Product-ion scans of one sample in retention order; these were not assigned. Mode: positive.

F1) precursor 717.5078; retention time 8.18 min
strong (>30%): 117.0906 175.1332 215.1470
medium (5-30%): 81.0297 85.0984 101.0990 115.0773 177.1183 186.1265 211.1729 233.1781 244.1663 255.1568 271.1942 273.1849 291.2239 302.7217 313.1956 328.7496 349.2617 360.2570 371.2482 389.2529 447.2986 487.3174 563.3722 619.4138 679.4667 714.4473 715.5296

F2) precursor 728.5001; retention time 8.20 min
strong (>30%): 728.4998
medium (5-30%): 117.0893 175.1337 726.0259 726.5246
weak (<5%): 81.0311 87.0428 108.0862 186.1297 215.1491 216.1801 233.1699 244.1661 271.1514 273.1901 291.2143 295.8612 302.2075 311.2151 313.1936 389.2516 429.2876 487.3344 505.3273 545.3617 563.3865 603.4194 621.4050 718.5140 724.9675 725.3997 725.4692 725.5089 725.9684

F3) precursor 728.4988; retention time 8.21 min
strong (>30%): 728.4982
medium (5-30%): 117.0908 215.1470 726.0208 726.5284
weak (<5%): 81.0314 99.0809 157.0998 157.1236 175.1364 186.1220 233.1763 235.1623 244.1655 273.1861 291.2143 302.2084 313.1988 331.2086 389.2520 447.2894 505.3347 563.3803 570.5060 621.4198 622.4246 717.5117 718.0150 724.4697 724.9627 725.3971 725.4753 726.6141 726.8959

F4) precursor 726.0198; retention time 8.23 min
strong (>30%): 117.0893 175.1324 723.3906 723.5944 724.4688 726.0231
medium (5-30%): 87.0420 99.0791 115.0739 137.1082 157.1059 186.1227 215.1399 233.1769 244.1671 273.1830 302.2083 303.2133 331.2301 331.7308 360.2500 389.2462 505.3376 563.3714 621.4172 667.3207 679.4552 681.4785 717.5112 722.4839 722.5885 723.0129 723.4630 723.5430 723.8304 724.3995

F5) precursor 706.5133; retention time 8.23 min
strong (>30%): 117.0904 175.1323 204.1558 233.1737 262.1932 365.1351
medium (5-30%): 99.0792 101.0578 108.0845 115.0729 133.0882 137.1050 146.1067 157.1233 159.1429 166.1275 195.1478 223.0209 234.1800 291.2170 291.7199 292.2183 295.0052 320.2381 349.2617 357.2613 366.1381 367.2682 407.3104 505.2811 651.3391 702.9611 703.4565 703.5264 704.5330 704.6306

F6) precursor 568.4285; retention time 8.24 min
strong (>30%): 568.4295
medium (5-30%): 89.0572 119.0871 120.0892 121.0993 129.0706 133.1057 135.0809 143.0868 145.1009 147.1174 168.0903 171.1145 172.1223 173.1308 177.1312 177.1618 183.1169 185.1291 187.1397 196.1224 198.1372 201.1647 282.2788 284.2138 310.3105 323.2357 327.3316 338.2622 339.2641 430.3243 476.3675 477.3755 565.4299 565.5602 566.4647

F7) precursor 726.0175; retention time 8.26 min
strong (>30%): 117.0898 723.3959 724.3959 724.4707 726.0203
medium (5-30%): 87.0417 99.0786 157.1021 175.1312 215.1465 244.1662 273.1887 302.2080 306.7128 313.2026 331.2100 371.2424 389.2721 445.2758 447.2975 505.3410 545.3632 621.4108 622.4108 671.3463 679.4623 715.0186 717.5060 722.5865 723.0021 723.4772 723.6021 724.0383

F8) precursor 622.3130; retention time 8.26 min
strong (>30%): 622.3137
medium (5-30%): 292.0945 304.0936 447.2141 455.2568 460.2239 471.2753 487.2177 487.2531 489.2817 490.2892 491.2448 505.2419 561.2831 619.3715 619.4434
weak (<5%): 136.0331 291.0853 445.2006 459.2229 461.2323 462.2408 470.2586 472.2814 473.2028 473.2690 474.2610 488.2312 506.2431 507.2477 547.2687 604.2853 605.2905 619.2902 620.3640 620.4769

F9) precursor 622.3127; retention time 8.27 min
strong (>30%): 489.2858 622.3132
medium (5-30%): 161.1313 313.2428 315.1155 318.1086 321.0480 322.0571 455.2582 472.2792 473.2720 487.2086 490.2918 505.2362 506.2289 507.2318 515.2145 540.0084 561.2776 619.3678 619.4316 620.4086 620.4582
weak (<5%): 190.0682 289.0784 304.0893 306.0952 459.2714 461.2357 471.2782 487.2455 491.2846 573.3611 593.2753 619.5000 620.5312

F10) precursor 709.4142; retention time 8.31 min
strong (>30%): 707.3973 709.4153
medium (5-30%): 653.3464
weak (<5%): 99.0842 101.0938 108.0858 117.0908 137.1078 166.1199 175.1337 225.0365 233.1697 234.1699 287.0287 297.0238 319.2137 337.0991 338.1171 365.1367 367.2737 523.2100 577.2469 579.2754 607.3386 635.3449 651.3303 652.3333 652.8356 654.3542 693.8414 705.5481 705.9431 706.4780 706.9875 707.4739 707.5522

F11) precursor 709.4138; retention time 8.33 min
strong (>30%): 707.3979 709.4125
medium (5-30%): 365.1330
weak (<5%): 87.0441 101.0956 108.0854 117.0898 166.1294 175.1314 204.1531 229.1603 233.1745 251.1253 298.0258 337.1070 366.1396 372.0993 377.1913 407.3156 449.2080 456.8844 523.2212 539.2195 551.2807 579.2703 607.3442 633.3199 651.3365 653.3545 654.3460 706.4734 706.5234 707.5276

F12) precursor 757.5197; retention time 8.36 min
strong (>30%): 757.5209
medium (5-30%): 117.0911 186.1271 365.1360 755.0413 755.5489
weak (<5%): 81.0282 159.1363 175.1336 196.1323 215.1446 233.1715 244.1712 273.1907 302.2075 305.1458 331.7322 360.2538 389.2558 417.2653 447.2916 473.3130 474.3178 563.3732 619.3619 621.4104 679.4537 680.4786 737.4988 746.5331 747.0320 753.9805 754.5681 755.2644 755.4756

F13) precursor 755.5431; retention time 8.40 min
strong (>30%): 117.0904 215.1455 302.2093 621.4166 755.5432
medium (5-30%): 81.0308 101.0948 115.0725 157.1234 175.1319 186.1248 233.1771 244.1614 255.1560 270.7082 273.1899 291.2186 331.2335 365.1384 389.2574 445.2300 447.2934 503.3104 505.3410 506.3392 563.3777 677.4454 679.4562 680.4651 737.4932 746.5182 752.5200 753.0595 753.5042 753.5513 753.9945

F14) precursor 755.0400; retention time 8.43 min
strong (>30%): 117.0896 755.0386
medium (5-30%): 99.0786 101.0951 115.0743 157.1021 175.1315 186.1212 233.1731 244.1660 273.1860 302.2072 331.2205 331.7310 371.2436 389.2424 447.2964 448.2977 505.3305 561.3614 563.3748 564.3798 621.3699 621.4167 622.4285 679.4619 737.4951 738.5021 744.0458 746.5251 747.0357 747.5403 751.4141 752.5540 753.0643 753.4863

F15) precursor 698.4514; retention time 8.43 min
strong (>30%): 87.0436 695.9761 696.4722 698.4521
medium (5-30%): 695.4019 695.4678 695.5009 695.5532 696.5452
weak (<5%): 87.9222 203.1236 229.1482 233.1678 249.0597 271.2310 306.2805 311.2954 316.7068 337.1063 341.1931 395.2739 509.3943 623.4634 624.4277 649.4230 659.1146 675.4393 675.9412 681.6115 696.3869 696.5886

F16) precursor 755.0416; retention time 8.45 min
strong (>30%): 505.3309 755.0422
medium (5-30%): 81.0292 99.0789 117.0884 157.1222 175.1309 215.1475 233.1766 243.1574 273.1849 301.2097 302.2066 331.2112 337.1095 360.2507 389.2490 447.2948 476.3425 563.3834 564.3760 621.4136 622.4327 679.4638 680.4700 737.5039 746.5193 747.0411 751.4301 751.5232 752.4316 752.5089 752.5554 753.5033

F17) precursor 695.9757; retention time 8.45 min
strong (>30%): 87.0430 695.9722
medium (5-30%): 81.0312 88.0465 101.0937 145.0875 175.1312 228.1908 229.1441 242.2783 258.1695 261.1683 287.2513 431.2581 493.3341 499.3571 515.2906 661.4549 670.2425 673.9900 675.4551 675.9534 676.4604 692.5022 693.5015 694.0016 694.3979 694.4747

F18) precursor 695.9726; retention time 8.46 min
strong (>30%): 87.0439 695.9722
medium (5-30%): 81.0313 88.0466 89.0474 117.0882 203.1283 218.2405 258.1603 287.6885 313.7379 319.2104 321.2346 338.2622 419.2556 445.2791 479.3919 533.3430 647.2074 693.4183 693.5048 694.0017
weak (<5%): 253.1474 675.5021

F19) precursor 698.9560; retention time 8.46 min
strong (>30%): 696.4737 698.9539
medium (5-30%): 87.0427 88.0469 200.1200 204.1290 229.1441 261.1128 306.2814 316.2028 675.4495 695.9724 696.9849
weak (<5%): 81.0285 117.0677 117.0902 133.0996 171.1000 233.1827 257.1865 258.1619 287.1328 309.2827 320.2245 337.1013 341.1981 360.2322 384.3278 533.3215 540.4607 591.3671 695.4425 695.4924 695.5342

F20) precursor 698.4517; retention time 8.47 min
strong (>30%): 695.9739 698.4516
medium (5-30%): 87.0425 200.1239 287.1886 695.5340 696.4811 696.5350
weak (<5%): 88.0472 99.0777 101.0586 108.0783 117.0916 133.0861 137.1105 203.1250 204.1323 226.1242 233.1739 255.1552 258.1657 261.1129 306.2754 307.2739 370.2421 397.2708 675.4525 675.9582 676.9404 695.4515 696.3117

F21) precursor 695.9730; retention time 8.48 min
strong (>30%): 87.0425 693.5043 695.9757
medium (5-30%): 101.0940 203.1266 229.1410 249.1114 253.1512 258.1649 261.1711 300.2996 302.2506 311.2969 384.3394 385.2381 413.2758 437.9899 505.3470 573.3766 591.3854 593.3561 609.4030 646.4136 646.4473 665.5232 692.4649 692.5220 693.9973

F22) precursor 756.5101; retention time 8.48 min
strong (>30%): 756.5134
medium (5-30%): 81.0310 117.0941 175.1344 215.1468 233.1745 244.1661 273.1909 313.1993 331.2277 389.2512 447.2937 505.3364 563.3756 621.4224 746.5548 754.0284 754.5363
weak (<5%): 99.0767 115.0731 157.1067 173.1193 214.1404 243.1603 270.7136 329.1988 337.1032 365.1407 389.2990 418.2966 506.3332 571.3981 737.4988 747.0305 753.5532

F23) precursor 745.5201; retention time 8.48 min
strong (>30%): 81.0303 87.0443 99.0795 115.0733 117.0913 157.1242 175.1311 185.1177 186.1232 215.1454 233.1729 244.1635 273.1880 447.2921 563.3740 621.4240 742.4926 743.0022 743.5278 745.5206
medium (5-30%): 214.1373 251.1826 267.1744 302.2072 305.8738 331.2188 360.2430 389.2541 438.7755 467.3117 505.3364 525.3429 584.4885 679.4525 742.9349 743.8581

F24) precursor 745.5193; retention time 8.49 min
strong (>30%): 117.0904 742.4973 742.9998 743.5060 745.5128
medium (5-30%): 99.0790 101.0930 115.0726 116.0791 156.0994 175.1352 186.1242 214.1351 215.1463 233.1756 251.1969 264.1800 291.2179 313.2029 389.2596 409.2675 438.2818 438.7932 445.2740 447.2946 503.3197 563.3694 619.4094 621.4172 679.4697 719.4913 737.5008 741.5258 743.1826 743.8602 744.0129

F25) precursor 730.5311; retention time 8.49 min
strong (>30%): 87.0415 99.0796 101.0927 108.0844 115.0749 117.0898 137.1080 157.1234 175.1334 186.1226 195.1488 233.1766 279.1951 291.2134 337.1029 568.5024 621.4185 679.4663 727.4885 727.9830 728.5013 729.0054
medium (5-30%): 145.0835 174.1181 203.1317 224.1699 229.1429 244.1692 253.8419 255.1614 298.8826 365.1282 505.3411 563.3785 564.3733 569.4702

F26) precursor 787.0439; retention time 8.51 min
strong (>30%): 787.0435
medium (5-30%): 117.0906 175.1307 389.2636 737.4927 783.4991 783.5812 784.0610 784.4577 784.5276 784.5811 785.0687 785.5270
weak (<5%): 87.0419 99.0796 118.0884 157.1234 233.1793 302.2108 335.2128 337.1003 365.1316 445.2394 447.2978 487.3296 505.3497 568.4762 644.2909 784.2054 785.0106 785.4427

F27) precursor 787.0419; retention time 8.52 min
strong (>30%): 787.0424
medium (5-30%): 117.0896 175.1315 260.2350 784.0629 784.5674 785.0582
weak (<5%): 145.1016 184.0728 186.1253 233.1763 244.1590 255.1521 273.1885 313.1968 331.2274 337.1104 389.2551 411.3314 429.2912 445.2284 447.2899 471.3430 487.3210 520.7722 563.3710 588.5443 735.4900 750.5869 776.0532 783.5233 783.5979 784.4515 784.5025

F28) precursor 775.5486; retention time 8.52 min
strong (>30%): 81.0312 117.0912 175.1295 184.0757 186.1250 273.1906 291.2154 302.2108 331.2244 773.5430
medium (5-30%): 101.0930 177.1388 185.0746 215.1422 233.1717 234.1821 244.1657 292.2218 337.1018 338.1058 389.2543 429.2805 429.3633 447.2962 506.3478 563.3796 603.4135 621.4114 649.3129 679.4644 756.5541 771.4539 771.5299 772.5452 772.6033 773.6052

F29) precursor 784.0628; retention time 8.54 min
strong (>30%): 780.4650 784.0637
medium (5-30%): 81.0308 101.0941 115.0781 117.0901 157.1245 175.1327 215.1510 233.1744 244.1640 260.2379 261.2321 302.2126 329.9073 331.2106 337.1121 389.2523 392.3552 447.2879 505.3291 563.3769 588.5284 589.5434 606.5447 621.4141 680.4734 750.5906 751.5800 780.5619 781.4658 781.5356 781.5761 782.4603

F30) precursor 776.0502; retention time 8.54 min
strong (>30%): 117.0896 157.1051 175.1317 184.0710 186.1210 215.1476 233.1721 244.1664 273.1881
medium (5-30%): 81.0285 87.0445 99.0793 115.0738 118.0954 185.0661 291.2166 302.2142 313.2037 331.2126 337.0965 389.2520 418.2841 447.2964 463.4057 505.3354 563.3723 603.4059 677.4515 679.4611 737.4969 756.5645 757.5591 772.6030 773.5270 774.5095

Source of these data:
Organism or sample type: Homo sapiens
Acquired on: maXis
Material: feces
Project: Danone fermentation study
